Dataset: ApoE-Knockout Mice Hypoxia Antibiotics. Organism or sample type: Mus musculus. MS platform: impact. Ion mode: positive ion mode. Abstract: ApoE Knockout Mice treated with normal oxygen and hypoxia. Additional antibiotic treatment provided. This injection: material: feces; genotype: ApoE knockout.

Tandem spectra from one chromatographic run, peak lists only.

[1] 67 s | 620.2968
287.9487	45
289.9442	77
290.9279	51
291.9370	59
311.9476	50
329.9592	66
331.9518	133
351.9609	100
352.9451	43
371.9708	45
393.9685	233
395.9669	51
413.9753	175
415.9727	167
455.9867	223
457.9833	82
475.9931	242
477.9890	429
478.9805	57
540.0062	999
541.0069	109
558.0148	297

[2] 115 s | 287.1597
95.0554	396
103.0535	612
120.0821	513
123.0452	432
130.0813	405
145.0736	531
149.0960	657
162.0914	495
167.0567	585
169.0984	711
172.0879	999
185.1320	414
194.0454	567
198.0718	558
200.0748	432
209.1269	594
225.0486	432
243.0874	855
262.0830	468
271.0845	468
272.0837	594
273.0692	603

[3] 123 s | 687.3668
116.0733	153
124.0757	131
129.1016	195
164.0690	822
180.1001	216
182.0813	999
183.0845	160
183.1154	133
197.1266	173
199.1789	197
202.1232	131
211.1480	133
228.1213	140
229.1567	149
301.1463	186
343.1635	444
344.1694	197
373.1425	135
466.2307	153
565.3001	247
591.3138	304
592.3208	177

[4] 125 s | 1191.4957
337.2509	124
462.2662	999
463.2691	284
464.2673	73
478.2611	62
480.2767	646
481.2798	202
482.2800	46
498.2869	582
499.2896	153
500.2890	55
514.2818	46
516.2970	138
517.3013	54
1013.5745	124
1014.5779	81
1015.5782	37
1031.5858	118
1032.5875	78
1033.5905	36
1111.5441	83
1112.5463	58

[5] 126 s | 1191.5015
337.2515	104
338.2540	37
462.2661	999
463.2691	314
464.2667	76
480.2763	624
481.2791	196
482.2790	69
498.2869	539
499.2889	173
500.2871	56
516.2960	152
517.3007	49
1013.5757	128
1014.5793	92
1015.5834	41
1031.5854	127
1032.5935	62
1033.5859	39
1093.5300	32
1111.5446	81
1112.5470	63

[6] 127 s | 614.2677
126.0214	97
159.1166	35
199.1481	45
208.0630	86
209.1312	64
213.1633	47
227.1434	89
227.1787	46
241.1944	33
319.2406	118
337.2514	396
338.2548	96
352.1568	31
462.2657	999
463.2679	315
464.2676	93
480.2757	166
481.2791	51
498.2852	58

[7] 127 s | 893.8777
126.0214	34
208.0638	44
227.1426	31
319.2402	45
337.2508	184
338.2517	75
462.2655	999
463.2691	349
464.2666	110
480.2762	412
481.2782	107
482.2773	46
498.2855	239
499.2901	82
516.2960	35

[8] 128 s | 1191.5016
337.2517	116
338.2547	39
462.2661	999
463.2257	48
463.2676	322
464.2695	105
480.2763	999
481.2786	209
482.2756	79
498.2864	552
499.2899	145
500.2916	38
516.2960	166
517.3034	49
1013.5746	106
1014.5914	42
1031.5826	125
1032.5876	93
1093.5358	52
1111.5404	98
1112.5427	52
1113.5433	48

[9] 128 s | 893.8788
159.1149	72
187.1505	70
199.1472	101
209.1362	70
227.1466	69
284.1189	66
284.1472	64
286.1443	69
319.2383	120
337.2531	244
338.2526	73
339.2598	64
462.2650	999
463.2706	367
464.2122	72
464.2699	89
480.2762	434
481.2808	147
482.2735	104
498.2831	244
500.2847	83
516.2877	68

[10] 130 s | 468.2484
83.0880	34
93.0725	32
107.0860	49
126.0901	70
136.0748	38
152.0718	41
166.0858	180
180.1020	164
212.1331	59
225.1388	36
267.1769	50
271.1414	87
271.2064	33
283.1465	45
285.1586	305
286.1606	58
343.1631	201
344.1714	999
345.1108	46
345.1792	984
346.1820	148
468.2491	110

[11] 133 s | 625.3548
267.1727	36
331.9521	31
343.1613	31
344.1731	45
373.1741	66
393.9685	40
455.9857	34
466.2339	102
467.2365	76
468.2465	53
475.9942	42
477.9902	98
540.0055	135
541.0084	55
558.0138	52
591.3162	39
622.0275	999
623.0311	360

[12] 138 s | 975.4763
355.2625	526
356.2654	103
371.2558	74
373.2730	999
374.2761	157
391.2822	32
781.5574	55

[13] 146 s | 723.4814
147.1178	41
159.1164	111
161.1313	90
175.1108	48
195.1195	47
213.1616	45
251.1789	208
269.1891	445
270.1927	130
297.1847	173
298.1879	46
313.2184	46
315.1938	261
316.1982	94
319.2404	44
337.2517	180
338.2569	60
355.2625	999
356.2642	280
357.2709	58
373.2726	400
374.2761	107

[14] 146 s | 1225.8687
337.2515	56
355.2628	720
356.2656	172
373.2734	999
374.2762	246
391.2828	160
392.2859	45
409.2946	31
817.5788	53

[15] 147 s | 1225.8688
337.2526	54
355.2630	470
356.2657	121
373.2733	999
374.2763	283
375.2791	34
391.2829	138
392.2860	36
817.5818	34

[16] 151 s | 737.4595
180.1032	92
187.1118	96
203.1036	100
225.1243	82
236.0698	108
267.1734	531
268.1781	141
283.1679	153
285.1784	131
297.1911	97
313.1785	958
314.1873	237
315.1909	131
331.1881	999
332.1933	267
333.2044	274
337.2497	189
355.2637	828
356.2610	81
373.2706	262
374.2742	115
622.0319	86

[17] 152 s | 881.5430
159.1170	80
319.2432	33
337.2517	142
338.2545	34
339.2640	33
343.2622	34
355.2628	999
356.2661	276
357.2773	320
358.2798	86
373.2726	832
374.2773	187
391.2828	350
392.2846	85

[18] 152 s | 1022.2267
303.1695	127
337.2533	202
355.1896	255
355.2643	935
356.2660	180
357.2733	158
373.2710	999
374.2770	386
391.2874	382
395.2885	129
413.3032	366
414.3049	189
415.3169	380
450.3602	166
453.2934	355
455.3098	173
466.3484	204
467.3552	129
471.3080	171
551.2762	138
597.2651	111
817.5759	111

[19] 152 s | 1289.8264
109.1007	35
193.1202	35
337.2493	59
339.2690	38
355.2619	712
356.2661	136
357.2778	468
358.2820	104
371.2632	48
373.2075	63
373.2728	999
374.2770	378
375.2861	85
389.2708	64
391.2831	898
392.2859	302
393.2859	83
397.3034	38
409.2982	57
431.2790	44
783.5707	93
784.5773	50

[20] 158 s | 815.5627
145.1010	66
159.1175	106
177.1282	90
184.0766	94
193.1242	81
213.1641	70
335.2370	253
336.2427	81
343.2587	88
353.2468	464
354.2480	222
355.2628	789
356.2209	89
356.2650	217
371.2560	337
372.2611	91
373.2724	589
374.2787	273
389.2679	999
390.2719	297
407.2798	139
408.2781	99

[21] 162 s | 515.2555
104.0561	63
147.0466	86
147.0796	66
149.0958	66
168.1002	199
176.1091	58
180.0995	100
188.1044	152
202.1295	65
218.1468	60
225.0902	251
226.1001	69
233.1499	58
270.0777	61
271.0718	54
275.1744	65
298.1095	999
299.1116	176
300.1135	83
355.2584	59
499.2324	123
501.2191	52

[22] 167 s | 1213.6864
202.0837	136
204.0873	37
313.1525	426
314.1561	143
315.1667	273
316.1709	70
325.1519	343
326.1549	77
327.1669	135
328.1710	40
415.2753	32
490.2345	32
615.3153	862
616.3184	519
617.3288	999
618.3318	420
619.3438	448
620.3503	147
621.3474	48
635.3167	32
823.5377	209
824.5395	91

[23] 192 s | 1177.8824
339.2677	40
357.2794	999
358.2821	227
375.2891	182
376.2920	39
785.5912	131
786.5948	58

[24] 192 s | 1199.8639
415.2823	999
416.2850	231
417.2869	40
433.2924	198
434.2953	58
807.5729	149
808.5762	69

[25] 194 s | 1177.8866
339.2685	99
357.2801	999
358.2830	522
359.2851	44
375.2896	297
376.2929	62
767.5802	32
785.5923	216
786.5948	108

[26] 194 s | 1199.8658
415.2822	999
416.2853	241
417.2879	35
433.2924	228
434.2949	62
807.5731	138
808.5761	80

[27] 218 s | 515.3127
86.0970	36
104.1066	456
105.1103	33
146.9813	281
164.9953	32
184.0747	36
313.2737	353
314.2788	31
415.2230	49
459.2477	999
460.2473	144
478.3214	31

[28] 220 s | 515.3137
81.0680	67
84.0881	39
86.0986	125
104.1070	411
105.1083	65
120.0757	42
140.0744	55
146.9812	236
155.0060	39
161.1423	41
176.9901	41
245.7606	46
246.9264	47
249.0872	44
277.1739	59
313.2742	253
314.2968	56
331.1756	61
415.2201	41
459.2459	999
460.2481	103
496.1598	44

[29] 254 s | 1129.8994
135.1170	30
149.1319	48
163.1486	33
177.1643	45
191.1790	34
195.1380	48
209.1539	40
223.1678	41
245.2257	37
249.1844	38
263.1997	38
323.2726	49
341.2821	155
342.2861	47
359.2942	999
360.2966	232

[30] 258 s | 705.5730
99.0813	66
104.1089	71
137.1365	56
181.1357	58
184.0719	110
189.1119	63
261.0316	56
293.2101	58
364.2813	999
365.2844	242
367.2167	124
376.1286	73
383.1202	59
386.0883	58
389.1843	63
441.2748	63
469.1602	61
487.2830	124
488.2568	78
520.3651	59
568.2958	63
703.4307	77

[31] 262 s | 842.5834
86.0907	36
104.1069	306
105.1089	59
146.9818	103
176.0581	33
184.0708	52
185.0834	36
264.0290	32
341.2983	62
365.2288	35
386.2014	33
419.1801	44
464.2816	46
487.2798	688
488.2809	146
489.2859	33
517.3486	34
546.3524	999
547.2876	55
547.3557	176
548.1547	37
679.3167	32

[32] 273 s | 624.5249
323.2550	42
393.9702	46
413.9807	41
455.9856	31
475.9921	43
477.9895	72
540.0071	152
558.0160	53
622.0288	999

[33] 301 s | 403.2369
174.0919	297
187.0996	195
188.1080	836
189.1133	192
198.0877	139
202.1211	557
203.1203	153
204.1156	114
213.1167	359
214.1187	258
215.1276	229
228.1373	654
251.1264	148
319.1424	127
332.1526	144
333.1625	206
345.1613	148
347.1745	127
373.1897	999
387.2042	221
388.2123	228
403.2366	384

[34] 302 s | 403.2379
148.0763	192
162.0896	137
173.0860	223
174.0902	314
187.1014	148
188.1081	999
198.0884	154
202.1251	316
212.1108	166
213.1145	341
214.1161	188
215.1272	167
216.1380	285
228.1392	495
332.1581	164
333.1562	135
347.1795	200
359.1734	141
373.1889	807
374.1917	169
388.2126	158
403.2347	369

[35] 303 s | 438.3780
84.0771	77
89.0598	94
98.9881	79
102.0920	166
111.9732	87
123.1192	97
133.0832	131
155.0110	84
177.1034	84
181.9514	77
184.1680	74
221.1332	74
239.1489	169
266.2902	74
283.2620	677
284.2687	288
300.2871	102
301.2881	64
327.2657	79
340.3196	999
341.2160	77
341.3215	77

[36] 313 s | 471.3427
81.0662	55
95.0828	67
97.0639	60
107.0492	64
112.0744	62
151.1160	58
152.0820	72
173.0511	55
184.0755	67
188.0155	67
207.1505	67
237.1893	55
265.2408	58
269.1926	58
277.1010	74
321.2754	140
369.2701	69
403.2450	65
415.3186	94
432.7660	60
440.3134	76
471.3419	999

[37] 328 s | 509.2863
99.0436	87
104.0906	106
105.0677	83
109.1048	85
110.0700	76
119.0219	94
149.0738	71
161.1315	80
162.1275	71
184.0712	80
192.1003	76
236.2326	68
256.8434	85
257.2265	73
268.1707	87
273.2524	139
292.1063	83
339.1920	71
367.2027	111
369.3533	94
373.2051	97
509.2874	999

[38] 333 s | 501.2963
101.0233	68
126.0509	52
136.0755	52
151.1134	48
159.1187	48
184.0703	44
184.8918	40
196.1567	56
226.1421	57
234.8885	48
278.2092	51
299.1920	52
313.2082	51
501.2965	999

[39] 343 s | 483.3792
126.0151	52
126.0330	45
133.1069	44
134.0966	40
137.1322	48
142.0279	40
155.0059	41
165.0954	57
166.0913	41
194.1265	44
221.1035	44
264.2650	97
336.1403	53
340.3006	41
352.2545	44
429.2681	40
465.2604	40
481.2940	38
481.3301	34
483.3792	999

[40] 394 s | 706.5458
82.9452	111
135.1155	125
164.9186	119
184.0747	305
226.2150	125
232.9090	153
244.2253	203
252.2669	133
264.2660	261
265.2554	264
270.2768	128
282.2764	927
283.2848	411
284.2831	153
300.2875	497
317.2552	114
318.2977	158
508.4677	233
526.4799	999
527.4894	305
544.4873	344
545.4899	164

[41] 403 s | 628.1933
167.0554	219
223.0628	815
224.0648	111
225.0431	437
226.0457	157
266.9973	173
268.9810	108
281.0487	159
285.0109	432
299.0613	519
300.0641	174
301.0579	222
303.0186	186
341.0192	118
355.0695	999
356.0703	341
357.0648	222
359.0274	191
360.0269	104
371.1013	189
372.1010	97
373.0811	176

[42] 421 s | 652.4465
103.0773	59
123.1160	67
178.1252	59
184.0735	341
218.1049	69
218.1543	999
219.1584	160
252.2721	104
264.2682	344
265.2752	127
266.2785	155
270.2816	59
279.1634	59
282.2767	108
284.2914	135
300.3215	62
315.2875	65
435.2997	852
436.3058	302
437.3059	73
510.4645	91
634.6422	60

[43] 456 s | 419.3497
95.0867	52
125.0575	125
135.1156	43
141.0557	56
153.0551	999
154.0567	160
167.0398	44
173.0904	53
176.9287	49
192.0702	59
343.1059	43
419.3550	74

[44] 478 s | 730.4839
81.0734	93
117.0875	55
119.0845	73
165.0911	133
218.9213	59
252.2762	83
253.1675	59
284.2922	93
300.2701	57
301.3025	61
302.3109	67
448.2042	59
503.8186	87
518.0013	61
594.4269	77
594.5071	999
595.3856	63
595.4564	95
595.5116	274
596.5117	50
728.4705	79
728.6855	61
